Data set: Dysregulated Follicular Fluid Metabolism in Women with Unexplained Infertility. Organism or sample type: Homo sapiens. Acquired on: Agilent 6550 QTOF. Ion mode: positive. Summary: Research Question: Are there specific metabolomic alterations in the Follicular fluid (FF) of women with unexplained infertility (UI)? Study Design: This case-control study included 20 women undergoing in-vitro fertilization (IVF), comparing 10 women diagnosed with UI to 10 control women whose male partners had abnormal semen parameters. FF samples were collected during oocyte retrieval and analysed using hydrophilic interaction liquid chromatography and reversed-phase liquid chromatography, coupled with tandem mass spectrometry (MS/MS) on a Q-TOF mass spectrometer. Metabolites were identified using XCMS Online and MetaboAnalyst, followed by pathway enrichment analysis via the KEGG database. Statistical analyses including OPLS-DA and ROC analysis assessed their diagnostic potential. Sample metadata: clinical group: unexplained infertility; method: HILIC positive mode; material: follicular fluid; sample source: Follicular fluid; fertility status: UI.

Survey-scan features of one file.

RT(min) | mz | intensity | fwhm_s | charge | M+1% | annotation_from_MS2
1.24 | 388.251 | 2.3e4 | 13 | 1 | 20 |
1.24 | 286.106 | 1.8e4 | 14 | - | - |
1.24 | 344.224 | 1.8e4 | 14 | - | - |
1.24 | 243.181 | 1.7e4 | 13 | - | - |
1.24 | 283.173 | 1.6e4 | 17 | - | - |
1.24 | 246.240 | 1.3e4 | 25 | 1 | 20 |
1.24 | 253.163 | 1.2e4 | 13 | - | - |
1.24 | 300.199 | 9.4e3 | 20 | - | - |
1.24 | 327.199 | 9.2e3 | 14 | - | - |
1.24 | 209.137 | 7.7e3 | 13 | - | - |
1.30 | 227.174 | 7.1e4 | 11 | 1 | 13 | C12H23N2O2+
1.30 | 248.220 | 2.5e4 | 16 | - | - |
1.30 | 239.147 | 2.1e4 | 14 | - | - |
1.30 | 195.121 | 2.0e4 | 14 | - | - |
1.30 | 106.085 | 8.2e3 | 13 | - | - |
1.36 | 293.242 | 2.4e5 | 26 | 1 | 13 |
1.36 | 666.614 | 1.4e5 | 16 | 1 | 46 | CE 18:2, C45H76O2 [M+NH4]+
1.36 | 235.059 | 4.6e4 | 22 | - | - |
1.36 | 160.131 | 3.2e4 | 38 | - | - |
1.36 | 189.100 | 2.9e4 | 20 | 1 | 13 |
1.36 | 102.127 | 2.7e4 | 19 | - | - |
1.36 | 201.100 | 1.2e4 | 151 | - | - |
1.36 | 125.106 | 1.1e4 | 24 | - | - |
1.36 | 249.074 | 9.3e3 | 20 | - | - |
1.36 | 692.622 | 7.5e3 | 19 | - | - |
1.42 | 340.257 | 1.8e5 | 9 | 1 | 19 |
1.42 | 695.568 | 2.3e4 | 25 | 1 | 54 |
1.42 | 711.541 | 8.9e3 | 25 | - | - |
1.46 | 810.596 | 1.5e6 | 16 | 1 | 47 |
1.46 | 806.565 | 7.8e5 | 21 | 1 | 51 | C46H80NO8P [M+H]+
1.46 | 834.596 | 4.1e5 | 13 | 1 | 49 |
1.46 | 794.601 | 3.2e5 | 16 | 1 | 47 | PC O-38:5, C46H84NO7P [M+H]+
1.46 | 836.609 | 1.7e5 | 10 | 1 | 37 |
1.46 | 766.570 | 1.7e5 | 12 | 1 | 43 | PC O-36:5, C44H80NO7P [M+H]+
1.46 | 796.614 | 1.6e5 | 12 | 1 | 38 |
1.46 | 832.577 | 1.0e5 | 12 | 1 | 44 |
1.46 | 792.584 | 7.9e4 | 10 | 1 | 43 |
1.46 | 246.204 | 5.0e4 | 16 | 1 | 15 | C13H28NO3+
1.46 | 820.614 | 5.0e4 | 10 | 1 | 45 |
1.46 | 822.629 | 4.7e4 | 12 | 1 | 45 | C48H88NO7P [M+H]+
1.46 | 818.599 | 3.7e4 | 10 | 1 | 46 |
1.46 | 830.561 | 3.3e4 | 12 | 1 | 43 |
1.46 | 828.545 | 3.0e4 | 12 | 1 | 50 |
1.46 | 878.692 | 2.7e4 | 12 | 1 | 50 |
1.46 | 876.676 | 2.6e4 | 10 | 1 | 52 |
1.46 | 850.660 | 2.5e4 | 10 | 1 | 48 |
1.46 | 824.643 | 2.2e4 | 17 | 1 | 41 |
1.46 | 790.569 | 2.2e4 | 12 | 1 | 47 |
1.46 | 848.645 | 2.0e4 | 10 | 1 | 49 |
1.51 | 782.565 | 1.6e6 | 24 | 1 | 46 |
1.51 | 784.580 | 6.8e5 | 31 | 1 | 42 |
1.51 | 808.580 | 4.8e5 | 21 | 1 | 44 |
1.51 | 768.585 | 1.9e5 | 17 | 1 | 40 | PC O-36:4, C44H82NO7P [M+H]+
1.51 | 804.545 | 5.5e4 | 28 | 1 | 49 |
1.51 | 848.549 | 1.4e4 | 24 | 1 | 48 |
1.51 | 820.519 | 1.4e4 | 28 | 1 | 44 |
1.51 | 852.674 | 1.1e4 | 21 | 1 | 40 |
1.58 | 453.340 | 4.5e4 | 25 | 1 | 27 | C24H45N4O4+
1.58 | 742.569 | 3.9e4 | 31 | 1 | 40 | PC O-34:3, C42H80NO7P [M+H]+
1.58 | 772.602 | 1.5e4 | 31 | 1 | 42 |
1.58 | 822.532 | 7.5e3 | 29 | 1 | 48 |
1.63 | 786.597 | 1.0e6 | 29 | 1 | 47 | PC 36:2, C44H84NO8P [M+H]+
1.63 | 202.179 | 7.4e5 | 18 | 1 | 12 |
1.63 | 744.583 | 3.4e4 | 29 | 1 | 41 |
1.63 | 102.090 | 1.5e4 | 18 | - | - |
1.63 | 824.549 | 1.2e4 | 32 | 1 | 46 |
1.63 | 441.328 | 8.7e3 | 21 | 1 | 31 |
1.70 | 758.565 | 1.7e6 | 32 | 1 | 45 |
1.70 | 760.580 | 7.3e5 | 32 | 1 | 38 | PC 34:1, C42H82NO8P [M+H]+
1.70 | 780.546 | 8.5e4 | 36 | 1 | 43 |
1.70 | 796.521 | 2.3e4 | 32 | 1 | 46 |
1.70 | 746.598 | 2.1e4 | 29 | 1 | 40 |
1.70 | 756.547 | 1.5e4 | 32 | 1 | 42 |
1.70 | 732.547 | 1.2e4 | 29 | 1 | 42 |
1.70 | 798.532 | 1.0e4 | 29 | 1 | 40 |
1.70 | 816.619 | 8.7e3 | 26 | 1 | 44 |
1.77 | 734.564 | 6.2e4 | 29 | 1 | 36 |
1.94 | 104.106 | 3.8e5 | 19 | 1 | 5 |
1.94 | 133.075 | 7.5e3 | 28 | - | - |
1.99 | 369.350 | 5.0e5 | 59 | 1 | 27 | C27H45+
1.99 | 666.614 | 2.1e5 | 32 | 1 | 47 |
1.99 | 671.569 | 6.8e4 | 55 | 1 | 47 |
1.99 | 690.613 | 4.5e4 | 28 | 1 | 46 | CE 20:4, C47H76O2 [M+NH4]+
1.99 | 711.541 | 7.3e3 | 51 | 1 | 50 |
2.06 | 687.542 | 2.5e4 | 47 | 1 | 47 |
2.06 | 566.423 | 1.4e4 | 32 | 1 | 30 |
2.14 | 121.038 | 5.2e4 | 37 | 1 | 6 |
2.18 | 806.565 | 3.7e5 | 18 | 1 | 47 |
2.18 | 811.600 | 3.1e5 | 18 | 1 | 67 |
2.18 | 834.595 | 1.3e5 | 22 | 1 | 46 |
2.18 | 794.600 | 1.0e5 | 22 | 1 | 46 | C46H84NO7P [M+H]+
2.18 | 766.569 | 5.9e4 | 22 | 1 | 41 | C44H81NO7P+
2.18 | 836.608 | 5.3e4 | 22 | 1 | 40 |
2.18 | 792.583 | 2.3e4 | 22 | - | - |
2.18 | 822.628 | 1.4e4 | 22 | - | - |
2.18 | 820.612 | 1.4e4 | 22 | - | - |
2.18 | 818.600 | 1.0e4 | 22 | - | - |
2.18 | 790.570 | 9.0e3 | 15 | - | - |
2.24 | 782.565 | 9.8e5 | 22 | 1 | 49 |
2.24 | 768.584 | 9.2e4 | 22 | 1 | 42 | PC O-36:4, C44H82NO7P [M+H]+
2.24 | 796.613 | 6.1e4 | 22 | 1 | 38 |
2.24 | 158.152 | 2.4e4 | 26 | 1 | 10 |
2.30 | 785.583 | 2.2e5 | 21 | - | - |
2.36 | 838.503 | 8.3e3 | 59 | 1 | 47 |
2.36 | 952.622 | 7.2e3 | 23 | 1 | 54 |
2.42 | 134.070 | 1.2e4 | 23 | - | - |
2.56 | 113.106 | 2.8e4 | 31 | - | - |
2.63 | 423.166 | 3.6e4 | 16 | - | - |
2.63 | 619.485 | 2.5e4 | 12 | 1 | 37 |
2.63 | 577.478 | 1.4e4 | 16 | - | - |
2.63 | 617.469 | 1.2e4 | 12 | - | - |
2.63 | 575.462 | 1.1e4 | 16 | - | - |
2.63 | 279.229 | 8.3e3 | 16 | - | - |
2.63 | 559.466 | 7.8e3 | 16 | - | - |
2.76 | 150.111 | 1.9e4 | 87 | - | - |
2.81 | 114.065 | 9.7e5 | 18 | 1 | 4 |
2.81 | 776.506 | 1.7e4 | 23 | 1 | 45 |
2.81 | 528.266 | 1.5e4 | 23 | 1 | 30 |
2.81 | 762.643 | 1.3e4 | 15 | 1 | 51 |
2.88 | 136.060 | 2.2e4 | 28 | - | - |
2.93 | 242.127 | 7.4e3 | 278 | - | - |
3.08 | 250.985 | 2.4e4 | 120 | - | - |
3.08 | 135.010 | 2.4e4 | 79 | - | - |
3.08 | 142.096 | 2.0e4 | 126 | - | - |
3.08 | 177.056 | 1.8e4 | 79 | 1 | 13 |
3.08 | 515.408 | 7.3e3 | 189 | - | - |
3.14 | 235.059 | 2.2e5 | 93 | 1 | 10 |
3.14 | 159.045 | 5.3e4 | 79 | 1 | 11 |
3.14 | 249.074 | 2.4e4 | 99 | - | - |
3.14 | 137.025 | 1.4e4 | 82 | - | - |
3.14 | 160.106 | 1.1e4 | 107 | - | - |
3.14 | 174.122 | 8.0e3 | 118 | - | - |
3.21 | 204.067 | 1.6e4 | 99 | - | - |
3.26 | 426.354 | 3.8e4 | 18 | 1 | 24 |
3.34 | 424.339 | 3.1e4 | 24 | 1 | 26 |
3.39 | 400.339 | 3.3e4 | 20 | 1 | 25 |
3.39 | 398.323 | 1.4e4 | 27 | 1 | 27 |
3.39 | 396.307 | 8.4e3 | 27 | - | - |
3.39 | 394.291 | 7.2e3 | 31 | - | - |
3.54 | 370.292 | 3.8e4 | 28 | 1 | 21 |
3.54 | 137.044 | 2.1e4 | 26 | - | - |
3.54 | 372.307 | 9.0e3 | 23 | - | - |
3.59 | 368.276 | 2.5e4 | 26 | 1 | 23 |
3.73 | 344.276 | 1.5e4 | 30 | 1 | 21 |
3.77 | 342.261 | 1.7e4 | 25 | 1 | 22 |
4.01 | 316.245 | 4.5e4 | 24 | 1 | 19 |
4.01 | 262.069 | 8.4e3 | 104 | - | - |
4.07 | 314.230 | 4.3e4 | 24 | 1 | 20 |
4.12 | 734.614 | 7.8e3 | 32 | - | - |
4.18 | 706.584 | 3.9e4 | 33 | 1 | 18 |
4.18 | 807.629 | 2.5e4 | 23 | 1 | 49 |
4.18 | 805.614 | 8.7e3 | 23 | 1 | 50 |
4.24 | 813.679 | 1.1e6 | 19 | 1 | 46 | SM 42:2;O2, C47H93N2O6P [M+H]+
4.24 | 811.664 | 6.8e5 | 19 | 1 | 52 | SM 42:3;O2, C47H91N2O6P [M+H]+
4.24 | 799.663 | 1.2e5 | 16 | 1 | 44 | SM 41:2;O2, C46H91N2O6P [M+H]+
4.24 | 809.647 | 9.9e4 | 19 | 1 | 46 |
4.24 | 835.659 | 3.9e4 | 19 | 1 | 44 |
4.24 | 833.643 | 2.3e4 | 16 | 1 | 49 |
4.24 | 827.692 | 1.4e4 | 19 | 1 | 50 |
4.24 | 797.645 | 8.5e3 | 19 | 1 | 56 |
4.29 | 787.664 | 4.4e5 | 18 | 1 | 45 |
4.29 | 785.649 | 4.1e5 | 16 | 1 | 46 | SM 40:2;O2, C45H89N2O6P [M+H]+
4.29 | 801.678 | 1.3e5 | 18 | 1 | 40 |
4.29 | 757.616 | 9.3e4 | 18 | 1 | 47 | SM 38:2;O2, C43H85N2O6P [M+H]+
4.29 | 783.631 | 3.6e4 | 16 | 1 | 45 |
4.29 | 773.646 | 3.3e4 | 18 | 1 | 45 |
4.29 | 288.214 | 2.6e4 | 21 | 1 | 18 |
4.29 | 781.614 | 1.2e4 | 21 | 1 | 54 |
4.29 | 755.598 | 7.4e3 | 25 | 1 | 51 |
4.33 | 731.601 | 3.5e5 | 19 | 1 | 39 | SM 36:1;O2, C41H83N2O6P [M+H]+
4.33 | 729.586 | 2.1e5 | 19 | 1 | 40 | SM 36:2;O2, C41H81N2O6P [M+H]+
4.33 | 759.632 | 1.8e5 | 15 | 1 | 41 |
4.33 | 753.577 | 1.2e4 | 62 | 1 | 42 |
4.33 | 745.614 | 9.9e3 | 19 | 1 | 44 |
4.33 | 851.632 | 7.8e3 | 22 | 1 | 56 |
4.33 | 751.559 | 7.1e3 | 16 | - | - |
4.38 | 703.571 | 2.2e6 | 18 | 1 | 40 |
4.38 | 701.555 | 4.0e5 | 15 | 1 | 38 | SM 34:2;O2, C39H77N2O6P [M+H]+
4.38 | 184.072 | 1.1e5 | 33 | 1 | 6 | C5H15NO4P+
4.38 | 725.551 | 6.4e4 | 57 | 1 | 40 |
4.38 | 717.584 | 1.9e4 | 16 | 1 | 38 |
4.38 | 752.554 | 1.5e4 | 16 | - | - |
4.38 | 897.628 | 1.3e4 | 60 | 1 | 51 |
4.38 | 310.198 | 1.1e4 | 22 | - | - |
4.38 | 723.533 | 1.0e4 | 19 | - | - |
4.38 | 724.526 | 1.0e4 | 25 | - | - |
4.38 | 750.534 | 9.5e3 | 16 | - | - |
4.38 | 769.553 | 8.3e3 | 18 | - | - |
4.43 | 675.539 | 1.5e5 | 12 | 1 | 34 | SM 32:1;O2, C37H75N2O6P [M+H]+
4.43 | 741.524 | 4.1e4 | 15 | 1 | 42 |
4.43 | 689.553 | 4.0e4 | 15 | 1 | 41 |
4.43 | 673.522 | 1.3e4 | 15 | 1 | 39 |
4.43 | 286.198 | 1.1e4 | 21 | - | - |
4.43 | 768.548 | 8.5e3 | 35 | - | - |
4.43 | 739.507 | 7.6e3 | 15 | 1 | 71 |
4.50 | 480.341 | 1.5e5 | 15 | 1 | 24 |
4.54 | 188.069 | 9.3e4 | 14 | 1 | 12 |
4.54 | 247.142 | 6.8e4 | 14 | 1 | 15 | C14H19N2O2+
4.54 | 570.350 | 4.9e4 | 17 | 1 | 29 |
4.54 | 572.365 | 2.2e4 | 14 | 1 | 35 |
